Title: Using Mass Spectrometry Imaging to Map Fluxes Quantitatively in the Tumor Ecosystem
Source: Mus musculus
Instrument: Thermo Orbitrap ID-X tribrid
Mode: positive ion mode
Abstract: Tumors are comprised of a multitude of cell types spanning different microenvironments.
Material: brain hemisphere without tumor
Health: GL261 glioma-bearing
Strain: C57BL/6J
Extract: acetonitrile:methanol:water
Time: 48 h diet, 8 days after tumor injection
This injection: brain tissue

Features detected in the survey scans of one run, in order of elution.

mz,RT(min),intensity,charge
459.903,7.20,6.8e4,-
431.047,7.20,4.8e4,-
569.056,7.20,3.0e4,1
215.103,7.20,1.5e4,-
238.149,7.20,1.3e4,-
574.073,7.20,1.2e4,1
240.156,7.20,1.2e4,-
241.159,7.20,1.1e4,-
236.143,7.20,1.0e4,-
428.025,7.20,9.1e3,-
237.146,7.20,9.0e3,-
600.922,7.20,8.6e3,-
120.966,7.20,8.4e3,-
514.837,7.20,7.3e3,-
478.999,7.20,7.0e3,-
235.139,7.20,6.9e3,-
250.139,7.20,5.6e3,-
198.076,7.20,5.5e3,-
164.006,7.20,4.7e3,-
146.116,7.23,6.1e4,-
432.050,7.23,4.2e4,-
80.049,7.23,2.5e4,-
112.051,7.23,2.3e4,-
147.120,7.23,1.7e4,-
247.129,7.23,1.5e4,-
436.064,7.23,1.5e4,1
148.124,7.23,1.3e4,-
305.027,7.23,1.2e4,-
251.142,7.23,1.1e4,-
172.072,7.23,5.9e3,-
335.074,7.26,3.0e4,1
338.084,7.26,2.0e4,-
130.159,7.26,1.8e4,-
93.040,7.26,1.7e4,-
384.150,7.26,1.2e4,-
438.843,7.26,7.9e3,-
102.045,7.26,7.5e3,-
655.857,7.26,6.8e3,-
519.869,7.26,5.7e3,-
450.019,7.26,5.3e3,-
